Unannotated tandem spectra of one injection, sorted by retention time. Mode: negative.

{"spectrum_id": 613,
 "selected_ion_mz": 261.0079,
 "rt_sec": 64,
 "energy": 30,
 "MZ": [119.050],
 "y": [999]}

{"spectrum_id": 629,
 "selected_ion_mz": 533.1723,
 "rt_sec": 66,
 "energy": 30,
 "MZ": [191.056, 161.024],
 "y": [999, 34]}

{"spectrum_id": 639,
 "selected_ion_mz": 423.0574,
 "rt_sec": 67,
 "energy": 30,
 "MZ": [185.023, 181.750],
 "y": [999, 582]}

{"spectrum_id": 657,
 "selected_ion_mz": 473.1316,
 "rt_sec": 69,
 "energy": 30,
 "MZ": [189.056, 171.044],
 "y": [999, 471]}

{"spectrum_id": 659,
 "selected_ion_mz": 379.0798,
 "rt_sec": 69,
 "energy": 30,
 "MZ": [191.055],
 "y": [999]}

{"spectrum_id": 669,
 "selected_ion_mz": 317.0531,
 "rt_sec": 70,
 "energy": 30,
 "MZ": [225.008],
 "y": [999]}

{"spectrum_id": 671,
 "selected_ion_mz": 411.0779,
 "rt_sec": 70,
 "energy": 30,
 "MZ": [191.056],
 "y": [999]}

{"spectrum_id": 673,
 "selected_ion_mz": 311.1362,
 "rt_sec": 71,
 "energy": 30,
 "MZ": [229.713, 191.057],
 "y": [357, 999]}

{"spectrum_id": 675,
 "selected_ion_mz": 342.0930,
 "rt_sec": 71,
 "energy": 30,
 "MZ": [161.025],
 "y": [999]}

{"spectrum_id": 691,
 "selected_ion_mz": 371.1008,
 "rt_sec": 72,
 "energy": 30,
 "MZ": [135.045],
 "y": [999]}

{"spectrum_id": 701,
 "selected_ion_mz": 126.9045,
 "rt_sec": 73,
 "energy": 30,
 "MZ": [126.904],
 "y": [999]}

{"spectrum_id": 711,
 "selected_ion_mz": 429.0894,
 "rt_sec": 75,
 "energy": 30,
 "MZ": [191.056, 183.597, 158.990],
 "y": [999, 23, 20]}

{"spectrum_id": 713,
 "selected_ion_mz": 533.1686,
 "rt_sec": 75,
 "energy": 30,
 "MZ": [191.056],
 "y": [999]}

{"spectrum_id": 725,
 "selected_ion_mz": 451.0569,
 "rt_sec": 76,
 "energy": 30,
 "MZ": [191.056, 179.034],
 "y": [880, 999]}

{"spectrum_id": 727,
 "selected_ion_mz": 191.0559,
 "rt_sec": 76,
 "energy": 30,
 "MZ": [108.020],
 "y": [999]}

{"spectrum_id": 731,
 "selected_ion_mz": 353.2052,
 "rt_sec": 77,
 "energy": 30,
 "MZ": [191.135, 191.056, 179.035, 173.045, 161.024, 135.125, 135.045, 134.037, 127.040, 111.045, 109.029, 107.050],
 "y": [20, 999, 351, 54, 65, 20, 896, 107, 35, 27, 22, 25]}

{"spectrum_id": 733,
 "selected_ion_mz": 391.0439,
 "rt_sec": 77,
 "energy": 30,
 "MZ": [216.990, 179.035, 173.001],
 "y": [999, 508, 402]}

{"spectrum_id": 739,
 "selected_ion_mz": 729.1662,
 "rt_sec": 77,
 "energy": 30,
 "MZ": [375.070],
 "y": [999]}

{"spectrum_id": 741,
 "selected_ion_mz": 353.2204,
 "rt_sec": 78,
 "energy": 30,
 "MZ": [191.056, 179.035, 173.045, 161.024, 155.034, 135.118, 135.045, 134.037, 127.040, 111.045, 107.050],
 "y": [999, 325, 46, 40, 24, 22, 939, 68, 47, 28, 22]}

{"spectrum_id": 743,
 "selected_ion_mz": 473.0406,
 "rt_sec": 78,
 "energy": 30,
 "MZ": [375.071, 191.055, 179.034, 135.045],
 "y": [634, 999, 787, 742]}

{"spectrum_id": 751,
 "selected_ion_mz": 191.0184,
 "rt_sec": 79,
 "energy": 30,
 "MZ": [111.007, 100.367],
 "y": [999, 479]}

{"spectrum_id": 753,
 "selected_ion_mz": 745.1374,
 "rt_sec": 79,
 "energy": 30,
 "MZ": [391.707, 391.044, 375.069, 353.086, 191.058],
 "y": [61, 999, 153, 101, 67]}

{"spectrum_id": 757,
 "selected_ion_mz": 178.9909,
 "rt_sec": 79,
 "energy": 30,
 "MZ": [135.046],
 "y": [999]}

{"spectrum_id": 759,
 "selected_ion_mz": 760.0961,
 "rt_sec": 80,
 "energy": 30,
 "MZ": [553.065, 507.539, 425.020, 408.016, 407.004, 405.999],
 "y": [545, 693, 808, 621, 999, 697]}

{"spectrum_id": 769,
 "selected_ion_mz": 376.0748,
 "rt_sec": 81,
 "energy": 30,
 "MZ": [202.020, 201.017, 180.038, 158.030, 157.026, 136.049, 136.027],
 "y": [999, 628, 428, 500, 685, 347, 183]}

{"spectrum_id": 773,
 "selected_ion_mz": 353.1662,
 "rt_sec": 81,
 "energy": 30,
 "MZ": [191.139, 191.056, 179.035, 173.046, 161.024, 135.045, 134.037, 127.040, 111.045, 107.050],
 "y": [23, 999, 318, 30, 40, 833, 103, 36, 21, 24]}

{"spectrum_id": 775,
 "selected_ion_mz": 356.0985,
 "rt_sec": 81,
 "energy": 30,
 "MZ": [194.065, 193.060, 191.053],
 "y": [706, 999, 876]}

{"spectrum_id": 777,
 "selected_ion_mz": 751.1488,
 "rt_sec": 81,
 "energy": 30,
 "MZ": [375.071],
 "y": [999]}

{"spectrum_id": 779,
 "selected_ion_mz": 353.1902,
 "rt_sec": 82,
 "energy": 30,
 "MZ": [191.152, 191.140, 191.056, 179.035, 173.045, 161.024, 135.045, 134.037, 127.040, 111.045],
 "y": [20, 21, 999, 327, 35, 45, 813, 84, 32, 21]}

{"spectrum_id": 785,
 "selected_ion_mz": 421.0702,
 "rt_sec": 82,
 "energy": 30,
 "MZ": [375.071, 259.031, 201.016, 179.035, 157.026, 135.044, 134.037],
 "y": [999, 89, 674, 503, 138, 118, 95]}

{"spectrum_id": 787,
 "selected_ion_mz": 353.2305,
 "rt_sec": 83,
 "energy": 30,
 "MZ": [191.149, 191.141, 191.056, 179.035, 173.045, 161.024, 135.045, 134.037, 127.039, 111.044, 107.050],
 "y": [21, 22, 999, 335, 30, 37, 826, 82, 35, 27, 23]}

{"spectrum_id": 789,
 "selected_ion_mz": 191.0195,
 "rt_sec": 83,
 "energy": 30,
 "MZ": [111.007],
 "y": [999]}

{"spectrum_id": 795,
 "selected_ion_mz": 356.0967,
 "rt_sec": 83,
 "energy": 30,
 "MZ": [193.062, 136.047, 135.045],
 "y": [958, 413, 999]}

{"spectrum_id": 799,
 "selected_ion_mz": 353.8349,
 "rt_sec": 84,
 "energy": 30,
 "MZ": [192.059, 191.056, 180.038, 179.035, 174.050, 173.045, 162.027, 161.023, 136.117, 136.048, 135.044, 134.037, 128.045, 127.040, 112.048, 111.046, 107.050],
 "y": [834, 999, 390, 235, 26, 27, 53, 35, 21, 802, 799, 74, 37, 28, 23, 30, 25]}

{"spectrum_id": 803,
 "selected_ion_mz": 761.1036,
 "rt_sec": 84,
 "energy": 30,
 "MZ": [599.076, 408.011, 407.007],
 "y": [145, 262, 999]}

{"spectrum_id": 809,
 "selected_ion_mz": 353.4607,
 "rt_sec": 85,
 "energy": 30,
 "MZ": [191.132, 191.056, 179.035, 173.047, 161.024, 135.045, 134.037, 133.029, 127.040, 111.046],
 "y": [21, 999, 325, 35, 43, 872, 124, 25, 61, 26]}

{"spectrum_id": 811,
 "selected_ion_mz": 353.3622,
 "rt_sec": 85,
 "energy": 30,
 "MZ": [191.149, 191.140, 191.056, 179.035, 173.045, 161.024, 135.118, 135.045, 134.037, 127.040, 111.045, 107.050],
 "y": [23, 26, 999, 314, 32, 39, 27, 806, 92, 35, 22, 25]}

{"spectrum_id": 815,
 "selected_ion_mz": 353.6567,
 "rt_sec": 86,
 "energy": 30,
 "MZ": [192.059, 191.056, 180.038, 179.034, 173.045, 162.027, 161.024, 156.039, 136.048, 136.020, 135.118, 135.044, 134.037, 127.040, 118.038, 107.049],
 "y": [754, 999, 360, 245, 29, 36, 41, 29, 588, 24, 21, 778, 73, 51, 25, 32]}

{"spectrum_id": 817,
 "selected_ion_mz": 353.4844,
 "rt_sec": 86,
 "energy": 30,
 "MZ": [192.061, 191.056, 179.035, 173.045, 161.024, 155.034, 136.049, 135.045, 134.037, 133.029, 127.039, 111.045, 107.050],
 "y": [39, 999, 336, 32, 26, 28, 28, 927, 130, 22, 27, 24, 26]}

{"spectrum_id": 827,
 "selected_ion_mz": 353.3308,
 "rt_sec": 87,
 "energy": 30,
 "MZ": [191.152, 191.056, 179.035, 173.045, 161.024, 155.035, 135.114, 135.045, 134.037, 127.040, 111.045],
 "y": [21, 999, 330, 33, 41, 23, 20, 831, 91, 33, 23]}

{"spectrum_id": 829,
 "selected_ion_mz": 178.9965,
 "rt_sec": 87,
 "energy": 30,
 "MZ": [135.046, 134.036],
 "y": [793, 999]}

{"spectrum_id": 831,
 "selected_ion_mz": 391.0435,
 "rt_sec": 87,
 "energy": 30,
 "MZ": [216.991, 179.034, 135.044],
 "y": [999, 336, 181]}

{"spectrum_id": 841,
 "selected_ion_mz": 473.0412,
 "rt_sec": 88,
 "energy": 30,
 "MZ": [375.068, 201.016, 191.056, 179.035],
 "y": [414, 281, 999, 363]}

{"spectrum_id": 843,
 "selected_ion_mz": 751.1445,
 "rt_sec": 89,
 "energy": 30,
 "MZ": [375.071],
 "y": [999]}

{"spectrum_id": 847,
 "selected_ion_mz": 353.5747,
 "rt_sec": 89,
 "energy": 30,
 "MZ": [192.059, 191.143, 191.056, 180.039, 179.035, 162.028, 161.023, 136.048, 136.016, 135.045, 135.006, 134.037, 133.031, 127.039, 111.044],
 "y": [688, 52, 999, 252, 310, 32, 27, 623, 24, 940, 22, 96, 25, 26, 36]}

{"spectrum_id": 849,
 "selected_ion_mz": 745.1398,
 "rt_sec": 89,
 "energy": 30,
 "MZ": [391.450, 391.330, 391.043, 375.071, 353.090, 216.988, 191.058, 179.036],
 "y": [39, 29, 999, 185, 209, 35, 36, 39]}

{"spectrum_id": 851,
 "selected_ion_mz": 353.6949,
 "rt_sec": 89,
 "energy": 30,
 "MZ": [192.059, 191.136, 191.056, 180.038, 179.034, 173.045, 162.027, 161.024, 136.048, 135.045, 134.037, 128.045, 127.038, 111.045],
 "y": [794, 45, 999, 313, 252, 32, 57, 22, 529, 737, 86, 31, 23, 23]}

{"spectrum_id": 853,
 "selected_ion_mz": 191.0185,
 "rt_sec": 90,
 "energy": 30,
 "MZ": [111.008],
 "y": [999]}

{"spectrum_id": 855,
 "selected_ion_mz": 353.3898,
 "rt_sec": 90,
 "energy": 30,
 "MZ": [191.144, 191.056, 179.035, 173.046, 161.024, 135.045, 134.037, 127.039, 111.045],
 "y": [47, 999, 331, 32, 34, 884, 116, 35, 28]}

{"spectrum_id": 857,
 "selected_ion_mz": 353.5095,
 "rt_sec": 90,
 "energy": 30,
 "MZ": [192.060, 191.126, 191.056, 180.038, 179.035, 173.043, 162.028, 161.025, 136.048, 135.108, 135.045, 134.037, 133.028, 127.039, 111.046],
 "y": [128, 20, 999, 59, 280, 23, 38, 74, 112, 21, 983, 166, 29, 24, 38]}

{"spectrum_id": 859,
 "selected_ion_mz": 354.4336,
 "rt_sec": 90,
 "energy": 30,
 "MZ": [192.060, 191.128, 191.056, 180.039, 179.035, 173.046, 171.030, 162.027, 161.022, 136.048, 135.044, 134.037, 127.039, 112.048, 109.026, 107.051],
 "y": [782, 28, 999, 321, 328, 53, 30, 65, 32, 719, 785, 109, 33, 28, 23, 41]}

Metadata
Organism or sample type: Ipomoea batatas
Instrument: Shimadzu LCMS-9030
Material: leaves
Method: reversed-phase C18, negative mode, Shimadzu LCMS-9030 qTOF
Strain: Jane
Extract: 80% methanol
This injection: chromatography: Reversed phase; Shim pack Velox C18 (100 x 2.1 mm, 2.7 um)
Data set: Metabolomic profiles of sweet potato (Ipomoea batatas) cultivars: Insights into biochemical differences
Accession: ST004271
